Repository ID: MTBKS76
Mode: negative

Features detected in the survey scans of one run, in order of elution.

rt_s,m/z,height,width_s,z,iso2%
551,627.035,9.5e3,10,1,-
551,259.007,4.3e3,15,-,-
551,841.047,3.4e3,8,-,-
551,503.005,2.9e3,8,-,-
551,627.054,2.8e3,10,-,-
551,642.002,2.8e3,8,-,-
551,863.036,2.4e3,8,-,-
553,633.055,1.2e4,13,1,-
553,649.030,8.0e3,11,1,-
553,449.975,3.4e3,14,1,-
553,562.112,3.1e3,20,1,-
553,847.066,1.7e3,7,-,-
553,671.013,1.4e3,12,-,-
553,274.972,1.2e3,14,-,-
553,421.021,1.0e3,13,-,-
555,435.019,1.4e4,16,1,-
555,647.071,6.7e3,14,1,-
555,441.027,6.4e3,17,-,-
555,345.044,6.2e3,10,-,-
555,331.029,5.7e3,9,-,-
555,457.001,3.8e3,17,-,-
555,641.052,3.6e3,14,-,-
555,432.972,3.1e3,19,-,-
555,361.018,2.6e3,10,-,-
555,434.969,2.1e3,19,-,-
555,209.523,1.9e3,12,-,-
555,466.130,1.6e3,10,-,-
555,731.418,1.4e3,10,-,-
555,877.052,1.3e3,9,-,-
555,947.352,1.3e3,7,-,-
555,358.971,1.2e3,10,-,-
558,411.079,3.7e3,25,-,-
558,663.046,3.5e3,14,1,-
558,625.088,2.7e3,14,-,-
558,160.957,2.2e3,13,-,-
558,1036.371,1.8e3,33,-,-
558,463.009,1.2e3,20,-,-
560,449.034,7.2e3,26,1,10
560,554.147,3.2e3,28,1,-
560,267.109,2.2e3,10,-,-
560,310.979,1.7e3,23,-,-
560,492.184,1.5e3,10,-,-
560,677.062,1.4e3,26,-,-
560,669.053,1.1e3,13,-,-
563,819.435,4.7e3,35,1,14
563,455.043,3.9e3,21,-,-
563,661.087,2.5e3,23,-,-
563,471.016,2.4e3,21,-,-
563,295.005,2.1e3,24,-,-
563,645.180,1.6e3,16,-,-
563,356.985,1.2e3,21,-,-
565,462.961,2.0e3,26,1,64
565,592.103,1.4e3,37,-,-
565,279.109,1.1e3,11,-,-
565,102.518,1.0e3,29,-,-
565,303.953,9.9e2,23,-,-
568,273.023,7.7e3,26,1,-
568,446.988,5.4e3,40,1,68
568,334.994,2.3e3,23,-,-
568,356.976,1.5e3,18,-,-
568,655.069,1.3e3,23,-,-
568,463.990,1.2e3,28,-,-
568,341.011,1.1e3,18,-,-
568,378.967,1.0e3,13,-,-
571,1035.367,3.9e3,35,-,-
571,160.957,2.6e3,16,-,-
573,576.128,4.8e3,40,1,-
576,464.099,8.6e3,21,1,-
576,397.037,2.2e3,18,-,-
576,413.011,1.7e3,16,-,-
576,486.081,1.3e3,19,-,-
576,357.090,9.7e2,58,-,-
579,388.982,7.2e3,18,1,64
579,333.023,6.8e3,13,-,-
579,215.017,6.4e3,18,-,-
579,977.362,6.2e3,16,1,15
579,761.429,5.9e3,18,1,-
579,391.029,5.7e3,16,-,-
579,295.067,5.3e3,13,-,-
579,1247.726,4.6e3,16,1,26
579,379.020,4.0e3,13,-,-
579,147.030,3.8e3,16,-,-
579,276.988,3.4e3,18,-,-
579,385.037,3.3e3,13,-,-
579,361.039,3.1e3,21,-,-
579,545.075,3.0e3,13,-,-
579,487.069,2.8e3,10,-,-
579,561.050,2.2e3,13,-,-
579,437.026,1.9e3,18,-,-
579,401.011,1.8e3,13,-,-
579,539.058,1.7e3,10,-,-
579,534.097,1.7e3,13,-,-
579,327.094,1.6e3,16,-,-
579,603.080,1.5e3,13,-,-
579,193.035,1.5e3,13,-,-
579,528.167,1.4e3,27,-,-
579,619.056,1.3e3,13,-,-
579,447.007,1.3e3,13,-,-
579,443.043,1.1e3,16,-,-
581,367.000,6.4e3,16,-,-
